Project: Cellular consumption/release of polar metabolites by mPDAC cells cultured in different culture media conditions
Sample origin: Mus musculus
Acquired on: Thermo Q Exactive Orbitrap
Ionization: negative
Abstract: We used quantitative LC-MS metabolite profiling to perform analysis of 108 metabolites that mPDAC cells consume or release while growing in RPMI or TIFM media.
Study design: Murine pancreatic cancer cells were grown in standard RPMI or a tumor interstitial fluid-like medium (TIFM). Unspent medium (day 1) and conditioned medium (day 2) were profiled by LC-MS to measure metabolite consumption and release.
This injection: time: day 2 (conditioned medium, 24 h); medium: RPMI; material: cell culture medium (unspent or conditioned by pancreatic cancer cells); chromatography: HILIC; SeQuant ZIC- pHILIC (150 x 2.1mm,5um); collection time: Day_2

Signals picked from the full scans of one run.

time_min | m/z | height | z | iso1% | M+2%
8.56 | 95.981 | 4.3e5 | - | - | -
8.62 | 182.086 | 6.2e6 | - | - | -
8.62 | 181.083 | 2.6e5 | - | - | -
8.66 | 139.044 | 4.0e5 | - | - | -
8.68 | 135.031 | 1.4e6 | 1 | 4 | -
8.70 | 464.057 | 3.6e5 | 1 | 26 | 7
8.72 | 290.090 | 2.2e6 | 1 | 11 | 2
8.72 | 297.088 | 5.8e5 | - | - | -
8.72 | 169.057 | 5.1e5 | - | - | -
8.72 | 235.955 | 4.7e5 | - | - | -
8.76 | 232.927 | 8.5e5 | - | - | -
8.78 | 310.904 | 3.4e5 | - | - | -
8.82 | 80.917 | 9.7e5 | - | - | -
8.82 | 78.919 | 7.9e5 | - | - | -
8.86 | 94.981 | 1.2e7 | - | - | -
8.88 | 96.970 | 5.2e6 | - | - | -
8.88 | 80.917 | 1.1e6 | - | - | -
8.88 | 78.919 | 9.2e5 | - | - | -
8.88 | 140.920 | 6.5e5 | - | - | -
8.88 | 142.918 | 6.5e5 | - | - | -
8.88 | 330.864 | 5.9e5 | 1 | 16 | 108
8.90 | 98.968 | 3.4e6 | - | - | -
8.90 | 255.883 | 3.4e5 | 1 | 14 | -
8.92 | 254.884 | 3.7e6 | - | - | -
8.92 | 252.886 | 3.4e6 | - | - | -
8.92 | 253.885 | 3.1e5 | - | - | -
8.92 | 256.881 | 2.3e5 | - | - | -
9.00 | 286.914 | 3.6e6 | - | - | -
9.00 | 192.056 | 5.9e5 | - | - | -
9.00 | 287.914 | 5.1e5 | - | - | -
9.00 | 268.903 | 4.0e5 | - | - | -
9.02 | 208.936 | 2.7e7 | - | - | -
9.02 | 210.933 | 1.1e7 | - | - | -
9.02 | 209.936 | 2.7e6 | 1 | 8 | 35
9.02 | 130.958 | 1.9e6 | - | - | -
9.02 | 288.911 | 1.5e6 | - | - | -
9.02 | 132.955 | 7.7e5 | - | - | -
9.02 | 364.892 | 3.1e5 | 1 | 19 | -
9.02 | 260.053 | 2.6e5 | - | - | -
9.02 | 194.053 | 2.4e5 | - | - | -
9.04 | 212.930 | 6.0e5 | - | - | -
9.06 | 336.901 | 2.8e5 | 1 | 23 | 14
9.08 | 312.911 | 1.3e6 | 1 | 25 | 50
9.08 | 96.967 | 1.2e6 | - | - | -
9.08 | 136.893 | 4.3e5 | - | - | -
9.10 | 330.921 | 1.9e6 | 1 | 27 | 43
9.10 | 92.929 | 8.3e5 | - | - | -
9.10 | 98.964 | 4.8e5 | - | - | -
9.10 | 128.893 | 4.4e5 | - | - | -
9.10 | 96.966 | 3.9e5 | - | - | -
9.10 | 198.956 | 3.2e5 | - | - | -
9.10 | 258.923 | 2.5e5 | - | - | -
9.10 | 276.934 | 2.4e5 | - | - | -
9.10 | 280.106 | 2.4e5 | - | - | -
9.12 | 94.926 | 5.3e5 | - | - | -
9.12 | 130.890 | 4.0e5 | - | - | -
9.12 | 96.961 | 3.5e5 | - | - | -
9.12 | 252.943 | 3.3e5 | - | - | -
9.12 | 311.914 | 3.0e5 | - | - | -
9.12 | 96.980 | 2.3e5 | - | - | -
9.14 | 128.036 | 2.2e6 | 1 | 6 | -
9.14 | 133.053 | 6.5e5 | - | - | -
9.14 | 72.944 | 4.5e5 | - | - | -
9.14 | 329.925 | 4.3e5 | - | - | -
9.14 | 100.972 | 3.3e5 | - | - | -
9.16 | 96.970 | 1.6e8 | 1 | 0 | 36
9.16 | 97.974 | 1.5e6 | 1 | 10 | 34
9.16 | 70.947 | 2.5e5 | - | - | -
9.16 | 117.020 | 2.3e5 | - | - | -
9.18 | 84.010 | 2.9e6 | - | - | -
9.18 | 150.032 | 3.0e5 | - | - | -
9.18 | 134.866 | 2.4e5 | - | - | -
9.18 | 76.971 | 2.3e5 | - | - | -
9.20 | 96.980 | 4.5e5 | - | - | -
9.20 | 96.977 | 2.6e5 | - | - | -
9.20 | 135.069 | 2.6e5 | - | - | -
9.22 | 319.009 | 1.3e6 | 1 | 16 | 39
9.22 | 134.896 | 1.2e6 | - | - | -
9.22 | 96.974 | 9.4e5 | - | - | -
9.22 | 132.869 | 4.1e5 | - | - | -
9.24 | 215.034 | 8.3e7 | 1 | 7 | 34
9.24 | 283.032 | 7.2e5 | 1 | 6 | -
9.24 | 195.812 | 4.8e5 | - | - | -
9.24 | 210.101 | 4.6e5 | - | - | -
9.24 | 199.807 | 4.2e5 | - | - | -
9.24 | 318.012 | 2.7e5 | - | - | -
9.26 | 221.055 | 5.4e6 | - | - | -
9.26 | 223.052 | 1.8e6 | - | - | -
9.26 | 197.809 | 6.9e5 | - | - | -
9.26 | 220.051 | 2.6e5 | - | - | -
9.28 | 98.968 | 2.5e7 | - | - | -
9.30 | 84.010 | 2.9e6 | - | - | -
9.30 | 217.037 | 6.0e5 | 1 | 9 | 48
9.32 | 395.099 | 2.3e5 | - | - | -
9.34 | 96.978 | 3.7e5 | - | - | -
9.36 | 118.052 | 3.9e6 | 1 | 4 | -
9.38 | 122.065 | 4.2e5 | - | - | -
9.38 | 293.012 | 3.9e5 | - | - | -
9.39 | 89.025 | 3.3e6 | - | - | -
9.39 | 215.026 | 3.2e5 | - | - | -
9.39 | 96.979 | 2.9e5 | - | - | -
9.41 | 71.014 | 8.3e5 | - | - | -
9.43 | 154.063 | 3.6e6 | 1 | 5 | 1
9.43 | 160.084 | 1.0e6 | - | - | -
9.45 | 298.117 | 2.9e5 | 1 | 13 | -
9.47 | 299.159 | 4.0e5 | - | - | -
9.49 | 89.025 | 4.6e6 | - | - | -
9.49 | 130.052 | 3.2e6 | - | - | -
9.49 | 71.014 | 1.2e6 | - | - | -
9.49 | 334.128 | 3.7e5 | 1 | 14 | -
9.53 | 307.117 | 4.0e5 | - | - | -
9.57 | 89.025 | 4.8e6 | - | - | -
9.57 | 130.052 | 4.3e6 | 1 | 5 | -
9.59 | 310.117 | 9.5e5 | 1 | 12 | -
9.59 | 88.041 | 3.7e5 | - | - | -
9.61 | 76.971 | 3.6e5 | - | - | -
9.63 | 94.981 | 1.5e7 | - | - | -
9.63 | 104.000 | 1.2e6 | - | - | -
9.63 | 91.051 | 7.0e5 | - | - | -
9.65 | 89.025 | 6.4e6 | 1 | 3 | -
9.65 | 84.010 | 3.4e6 | 1 | 3 | -
9.65 | 143.036 | 2.0e6 | 1 | 7 | 1
9.65 | 131.036 | 8.4e5 | - | - | -
9.65 | 92.035 | 4.5e5 | - | - | -
9.65 | 222.064 | 2.7e5 | - | - | -
9.65 | 170.059 | 2.5e5 | - | - | -
9.67 | 113.025 | 4.3e6 | - | - | -
9.67 | 185.078 | 8.2e5 | - | - | -
9.67 | 85.030 | 3.5e5 | - | - | -
9.67 | 118.042 | 3.5e5 | - | - | -
9.67 | 141.018 | 3.0e5 | - | - | -
9.67 | 123.049 | 2.3e5 | - | - | -
9.69 | 179.057 | 1.3e7 | 1 | 6 | 1
9.69 | 101.025 | 3.7e6 | 1 | 3 | -
9.69 | 161.047 | 3.7e6 | - | - | -
9.69 | 145.063 | 2.5e6 | - | - | -
9.69 | 359.122 | 2.1e6 | 1 | 16 | 3
9.69 | 71.014 | 1.9e6 | 1 | 3 | -
9.69 | 547.172 | 7.2e5 | 1 | 21 | 7
9.69 | 95.981 | 6.5e5 | - | - | -
9.69 | 149.047 | 6.4e5 | - | - | -
9.69 | 205.054 | 3.8e5 | 1 | 12 | -
9.69 | 365.143 | 3.1e5 | - | - | -
9.71 | 119.036 | 3.2e6 | 1 | 4 | -
9.71 | 87.009 | 2.8e5 | - | - | -
9.75 | 145.063 | 2.0e7 | - | - | -
9.75 | 242.054 | 7.6e5 | - | - | -
9.75 | 361.010 | 2.6e5 | - | - | -
9.79 | 94.981 | 1.5e7 | - | - | -
9.79 | 367.108 | 3.5e6 | 1 | 15 | 3
9.79 | 366.112 | 8.7e5 | - | - | -
9.79 | 373.128 | 4.6e5 | 1 | 8 | -
9.81 | 325.128 | 5.8e6 | 1 | 13 | 2
9.81 | 331.148 | 4.0e5 | 1 | 15 | -
9.81 | 313.115 | 3.7e5 | 1 | 16 | -
9.81 | 76.971 | 3.5e5 | - | - | -
9.83 | 330.145 | 1.0e6 | - | - | -
9.85 | 145.063 | 3.7e7 | 1 | 5 | 1
9.85 | 150.080 | 7.6e6 | - | - | -
9.85 | 84.010 | 2.6e6 | - | - | -
9.85 | 127.052 | 6.8e5 | 1 | 8 | -
9.85 | 165.021 | 3.6e5 | 1 | 12 | 7
9.85 | 295.064 | 3.4e5 | - | - | -
9.85 | 146.060 | 2.6e5 | - | - | -
9.85 | 291.133 | 2.6e5 | - | - | -
9.85 | 167.045 | 2.4e5 | - | - | -
9.85 | 149.076 | 2.3e5 | - | - | -
9.87 | 129.008 | 1.1e6 | - | - | -
9.87 | 71.014 | 7.8e5 | - | - | -
9.89 | 145.069 | 2.3e5 | - | - | -
9.91 | 273.082 | 4.7e5 | - | - | -
9.93 | 307.077 | 1.8e6 | 1 | 8 | 4
9.93 | 277.013 | 4.2e5 | - | - | -
9.94 | 128.011 | 2.3e5 | - | - | -
9.96 | 127.012 | 2.9e7 | - | - | -
9.96 | 129.008 | 1.4e6 | - | - | -
9.98 | 104.000 | 1.4e6 | - | - | -
9.98 | 98.968 | 1.2e6 | - | - | -
9.98 | 95.981 | 7.0e5 | - | - | -
9.98 | 255.031 | 6.0e5 | - | - | -
9.98 | 113.037 | 4.9e5 | 1 | 5 | -
10.00 | 131.047 | 1.1e7 | 1 | 4 | -
10.00 | 311.112 | 7.8e5 | 1 | 12 | -
10.00 | 135.061 | 6.8e5 | - | - | -
10.00 | 266.090 | 4.0e5 | 1 | 11 | -
10.08 | 167.067 | 1.2e6 | - | - | -
10.10 | 195.081 | 6.3e6 | - | - | -
10.10 | 300.979 | 1.7e6 | - | - | -
10.10 | 95.981 | 7.0e5 | - | - | -
10.10 | 194.078 | 2.7e5 | - | - | -
10.12 | 305.014 | 4.6e5 | - | - | -
10.14 | 76.971 | 4.1e5 | - | - | -
10.16 | 208.936 | 1.2e6 | - | - | -
10.16 | 210.933 | 4.7e5 | - | - | -
10.16 | 154.949 | 3.0e5 | - | - | -
10.18 | 172.959 | 4.3e6 | - | - | -
10.18 | 232.926 | 5.3e5 | - | - | -
10.18 | 173.959 | 3.9e5 | 1 | 15 | -
10.22 | 235.955 | 4.7e5 | - | - | -
10.22 | 174.956 | 2.8e5 | - | - | -
